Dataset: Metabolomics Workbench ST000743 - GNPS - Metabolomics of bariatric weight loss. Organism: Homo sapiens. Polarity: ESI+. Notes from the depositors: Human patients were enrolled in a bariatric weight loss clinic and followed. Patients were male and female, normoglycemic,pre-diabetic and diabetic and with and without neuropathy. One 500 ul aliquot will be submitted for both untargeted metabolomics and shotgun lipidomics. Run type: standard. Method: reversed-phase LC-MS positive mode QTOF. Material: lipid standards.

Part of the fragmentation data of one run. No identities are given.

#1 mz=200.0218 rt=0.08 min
{"mz": [159.0293,158.9899,141.0046,139.9975,98.9728,71.9507,54.9860], "y": [130,87,25,214,999,38,72]}

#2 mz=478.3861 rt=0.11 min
{"mz": [478.3900,461.2819,443.2865,443.2716,371.0879,200.1294,193.1255,168.0029,88.1126,88.0815,59.0622], "y": [999,42,41,61,19,41,41,126,841,55,50]}

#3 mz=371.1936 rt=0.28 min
{"mz": [355.0550,354.3599,354.2332,354.2014,326.9246,268.9709,268.2538,266.9877,259.1781,241.1738,166.9460,147.0616,129.0513,128.9477,111.0402,101.0564,88.1102,59.0605], "y": [26,88,39,45,28,215,45,23,39,48,49,38,168,29,56,21,42,999]}

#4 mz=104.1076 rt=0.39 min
{"mz": [104.1044,60.0813,59.0730,58.0658], "y": [999,313,14,237]}

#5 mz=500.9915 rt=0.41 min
{"mz": [500.9932,440.9968,440.9248,433.0063,419.1696,419.0690,418.9919,359.0446,351.0021,337.1260,337.0605,336.9882,301.1429,299.0113,276.9907,268.9973,255.0534,254.9826,223.0864,186.9946,172.9783,135.0004,128.9504,104.9922], "y": [999,23,19,232,21,30,470,25,122,49,22,55,42,25,37,897,55,436,83,474,73,30,40,122]}

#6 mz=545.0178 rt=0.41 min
{"mz": [545.0195,485.0144,484.9435,463.0591,463.0204,462.9958,440.9612,433.0156,419.0226,402.9118,381.0988,381.0107,380.9967,344.9813,299.0083,269.0291,268.9993,267.1700,267.1516,267.1106,267.0572,238.9219,226.9838,217.0765,217.0048,186.9926,135.0017,104.9895], "y": [999,26,35,34,293,49,38,54,31,24,23,66,29,30,796,47,93,18,23,16,31,23,27,40,41,52,301,26]}

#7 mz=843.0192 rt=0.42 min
{"mz": [843.0215,824.9109,693.1210,679.0295,678.9917,678.9329,515.0248,515.0089,514.9858,433.0102,351.0001,268.9949], "y": [999,108,149,392,147,49,320,125,43,411,35,454]}

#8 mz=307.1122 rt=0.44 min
{"mz": [307.1161,290.1669,289.2122,289.1800,289.1414,263.0164,247.1758,247.0981,247.0061,246.9662,225.1147,225.1005,225.0565,204.9154,164.9222,149.0195,105.0314,104.9912], "y": [999,62,77,93,46,218,43,43,57,57,134,41,55,39,82,11,28,19]}

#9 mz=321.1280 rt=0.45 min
{"mz": [321.1283,304.2177,303.1465,263.1290,262.9770,261.1426,261.1159,261.0680,251.1671,239.1370,239.0874,239.0697,233.0414,219.1744,217.0819,157.0897,157.0788,91.0568,59.0638,55.0177], "y": [999,74,49,23,206,44,23,23,45,284,321,44,188,31,62,53,87,27,33,10]}

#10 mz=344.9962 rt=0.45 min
{"mz": [328.2034,328.0835,285.1673,285.1212,263.1193,262.9816,239.0246,180.9796,156.9797,104.9915], "y": [45,285,33,45,27,999,20,24,33,191]}

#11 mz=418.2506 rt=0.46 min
{"mz": [418.2527,401.3451,401.2774,401.1530,387.1883,387.1690,383.2561,377.0858,336.1322,281.1030,267.1290,175.1129,140.1055,129.0515,121.0667,111.0445,105.0694,88.1088,69.0338], "y": [88,129,43,43,999,896,169,293,612,108,387,28,309,122,273,91,739,162,36]}

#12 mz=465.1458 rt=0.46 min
{"mz": [465.1483,448.2450,405.1957,340.8981,301.1701,301.1429,186.9970,104.9937], "y": [95,30,29,30,37,999,115,91]}
